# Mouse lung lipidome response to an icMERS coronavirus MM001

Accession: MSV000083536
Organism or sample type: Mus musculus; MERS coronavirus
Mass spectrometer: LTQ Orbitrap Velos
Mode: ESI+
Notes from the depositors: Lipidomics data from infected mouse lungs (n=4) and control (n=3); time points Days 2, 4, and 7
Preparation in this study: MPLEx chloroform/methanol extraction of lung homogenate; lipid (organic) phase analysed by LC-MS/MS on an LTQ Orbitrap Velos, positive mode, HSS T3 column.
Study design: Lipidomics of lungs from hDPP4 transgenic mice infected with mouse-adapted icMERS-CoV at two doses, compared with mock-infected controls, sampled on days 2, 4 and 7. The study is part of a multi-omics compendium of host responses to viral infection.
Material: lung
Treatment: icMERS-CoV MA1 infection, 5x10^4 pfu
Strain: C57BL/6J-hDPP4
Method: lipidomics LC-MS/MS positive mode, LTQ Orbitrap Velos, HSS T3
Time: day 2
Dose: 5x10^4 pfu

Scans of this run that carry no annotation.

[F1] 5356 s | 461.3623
109.1012:3 123.0421:5 149.0233:100 179.0271:4 181.0831:5 195.0988:7 197.0787:4 250.7191:3 255.1212:13 269.1374:3 274.8488:3 278.2492:3 281.8147:3 322.7466:3 329.1581:5 381.9502:4 387.2017:4 405.2033:4

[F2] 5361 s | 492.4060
169.1862:6 223.2634:6 404.2892:10 405.3013:9 411.2948:8 419.4735:11 432.1782:35 433.4217:34 434.3954:23 435.3814:14 446.9961:13 448.2917:6 451.2066:8 456.4306:13 457.4734:8 474.4558:100 475.4317:74 483.9335:8

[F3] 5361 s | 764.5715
95.0858:2 102.1278:26 184.0732:100 185.0768:24 186.0768:10 312.2492:2 476.5146:1 605.0030:2 623.5022:10 640.5917:7 701.0192:2

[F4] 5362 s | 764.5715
184.0943:28 185.1651:9 465.4780:16 491.5251:10 493.5717:16 521.5789:8 603.7851:9 623.6516:100 640.7197:9 679.5175:10 704.6283:18 705.6777:11 706.7795:10 720.7843:7 728.5996:15 729.6670:8 746.8394:63 747.8486:30

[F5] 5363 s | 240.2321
95.1146:3 110.1254:3 141.1871:13 141.9874:4 153.1423:9 154.1889:4 158.1299:3 169.2127:8 181.1344:58 182.0573:63 183.0519:12 184.1802:5 194.1445:16 196.2294:4 205.2010:4 208.2141:6 212.2417:16 222.2406:100

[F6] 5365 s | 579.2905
123.0969:2 239.1943:8 295.1663:2 301.1590:100 463.4287:2 492.4971:2 513.5737:2 517.9125:2 518.7009:2 519.4341:9 520.4230:2 521.5358:6 543.6198:3 560.6278:11 561.5309:21 562.4344:8 563.2540:2 571.1163:5

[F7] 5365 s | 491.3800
109.1011:97 137.0571:61 167.1005:45 175.1127:87 179.0267:100 197.0756:50 211.0923:82 294.9895:47 314.2592:40 370.8950:44 403.1967:53 417.2180:95 443.2628:47 447.4817:43

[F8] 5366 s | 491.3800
319.2867:4 321.3230:4 370.3286:4 403.3871:10 406.4330:8 407.3055:5 417.3767:13 431.3621:40 432.3112:11 433.4193:18 435.4640:5 445.3110:8 446.5455:6 448.4642:4 455.7300:6 473.4967:100 474.4374:32 483.1196:9

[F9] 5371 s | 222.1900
118.1206:23 124.0789:10 138.1546:8 139.1283:7 162.1527:31 163.0825:44 164.1602:35 166.0887:15 178.0858:5 180.1917:72 182.0405:14 185.8279:6 187.2118:5 194.1913:21 204.1832:100 205.1195:61 206.2042:6 207.1469:10

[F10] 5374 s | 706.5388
184.0328:100 476.9550:2 525.5182:2 575.5973:3 580.6022:3 617.3492:3 618.5498:3 619.5684:2 620.7021:2 630.6749:2 632.5845:3 646.6833:8 647.4207:2 648.6284:8 671.4893:3 688.0560:10 688.8195:23 689.6791:15

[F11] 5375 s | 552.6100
239.2751:11 352.4076:15 492.3281:20 493.4147:17 494.3584:12 495.3945:15 496.3685:82 534.5894:100 535.6110:95

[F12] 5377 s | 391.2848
71.0953:18 113.0934:37 148.9983:100 166.9711:20 259.8830:2 261.0421:20 279.1366:96 373.2827:3

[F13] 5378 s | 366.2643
162.2022:4 178.1598:5 223.2174:5 280.2961:7 281.2179:12 288.2921:4 291.2997:5 306.2653:38 307.0965:12 308.1548:9 309.2379:11 330.3000:9 331.3903:8 334.3376:4 336.3006:5 348.3140:87 349.3365:100 350.3215:8

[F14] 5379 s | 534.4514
117.8520:60 182.8686:68 231.0551:75 242.7899:70 402.2695:69 429.4848:72 442.4280:87 474.8652:100 516.4061:81

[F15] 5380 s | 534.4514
439.4469:7 446.4877:7 447.4509:28 449.3150:9 458.4495:7 461.4489:9 471.4769:8 474.3624:32 475.3418:15 476.3079:22 477.2945:14 485.6668:7 488.2528:7 498.6508:7 499.5753:12 516.5239:100 517.4958:75 518.5088:7

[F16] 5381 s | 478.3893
367.4059:6 390.0847:7 391.3391:16 393.3074:8 407.3518:5 418.4530:27 419.3832:23 420.3400:14 421.2429:13 433.4053:15 435.4506:7 436.3870:6 443.3712:10 447.5164:6 450.0720:6 460.4052:100 461.4253:78 462.6681:6

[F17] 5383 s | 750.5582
361.2784:12 364.3720:46 387.3118:25 390.3649:74 609.6031:27 626.7811:58 652.7153:40 663.6769:52 665.5857:11 690.6049:24 691.5836:18 692.8289:12 707.6885:21 714.6005:10 715.7941:12 731.7924:10 732.6672:100 733.6992:54

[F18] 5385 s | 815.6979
184.0941:100 185.0253:6 559.4884:1 573.6868:1 630.7764:1 674.7196:1 727.6176:1 730.7664:2 755.5876:6 756.6073:3 757.7106:7 772.7028:1 779.7582:1 797.8616:32 798.6613:3

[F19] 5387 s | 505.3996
306.3192:7 311.2827:7 365.7376:7 391.3675:9 417.4110:16 418.3187:11 420.2354:13 430.4521:7 431.1543:10 444.7859:7 445.4555:30 447.4272:25 449.4850:7 461.4646:8 469.4578:10 487.5553:100 488.4054:24 497.0555:8

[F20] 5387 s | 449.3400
141.1613:60 143.1350:15 179.1982:8 245.1233:7 276.9743:6 289.3305:41 290.2630:99 291.2510:57 308.3083:32 309.3011:38 352.9659:8 365.3042:9 387.3616:8 389.2745:10 391.4365:26 414.2494:6 431.4517:100 432.4104:20

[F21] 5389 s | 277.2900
132.1385:47 146.1541:100 149.0229:1 221.1171:5

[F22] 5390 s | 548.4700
93.8736:26 109.1190:26 150.9482:30 156.8751:29 177.0704:28 179.0208:26 204.9040:22 205.1265:24 228.7977:29 264.2684:100 305.1392:61 500.3288:32 502.5437:27 530.5324:69

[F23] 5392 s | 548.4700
269.2451:6 292.3614:4 305.2280:7 306.2596:6 464.3576:5 475.5173:8 488.5688:18 489.3475:23 490.4382:17 493.3664:6 502.7373:8 504.4261:5 505.3085:5 512.2345:9 513.2018:11 530.6785:100 531.5366:57 539.8939:9

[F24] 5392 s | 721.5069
95.0849:2 109.1013:1 123.1172:2 124.9993:2 146.9813:4 181.0825:2 184.0733:100 185.0773:11 281.0123:1 343.0542:2 357.1405:1 371.1664:1 469.1974:3 595.3484:1 601.5102:2 623.5024:3 636.0952:1

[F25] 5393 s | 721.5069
184.0665:94 397.3911:10 533.4688:10 595.4420:43 597.6954:43 601.6816:10 606.7170:12 619.5676:11 622.6747:11 623.6895:64 660.8766:11 661.5435:52 663.5903:23 675.5726:11 685.7760:14 702.7897:38 703.7593:100 704.6158:49

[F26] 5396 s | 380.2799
181.1609:6 209.0633:8 268.2709:8 278.2057:10 293.2390:9 320.2669:28 321.1956:32 322.2347:16 323.0811:6 324.2939:6 335.2675:8 336.2259:9 337.2204:8 338.3168:12 344.2865:7 345.2255:11 362.3308:100 363.3050:79

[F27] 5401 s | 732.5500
184.0279:100 185.0154:4 364.3253:1 547.5845:1 587.7053:1 591.7269:2 634.6114:2 644.8079:1 647.6420:11 672.6624:4 673.5734:1 674.6266:3 688.7870:1 695.9233:1 696.7181:2 713.7941:6 714.8182:14 715.6818:12

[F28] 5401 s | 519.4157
95.0858:74 97.1020:44 109.1015:88 111.1169:37 123.0418:46 123.1167:46 137.0580:41 149.0237:30 151.1490:33 181.0836:86 195.0992:97 235.1222:35 239.1262:51 253.1413:48 255.1201:100 313.1640:47 385.6925:37 445.2424:63

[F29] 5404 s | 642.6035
95.0855:9 97.1002:7 109.1016:15 110.0848:5 139.0770:6 176.8480:6 207.9491:5 213.0490:6 255.2300:13 283.2635:7 329.6623:6 442.4023:5 526.4174:6 642.5952:100

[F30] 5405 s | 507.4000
95.0860:71 97.1015:56 109.1016:63 111.1172:38 114.0445:38 121.1024:35 123.0427:33 123.1165:65 137.1316:47 243.0178:100 263.2495:28 271.0466:67 296.9244:31 371.1560:35 392.6714:35 489.4764:49

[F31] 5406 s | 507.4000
227.2428:5 253.1495:5 283.2429:6 371.2183:5 409.4651:6 419.4144:5 423.4400:5 433.4485:11 434.5097:5 446.7343:5 447.4201:36 448.4843:16 449.4446:16 450.4464:7 463.4109:8 489.4745:100 490.4124:25 491.2618:5
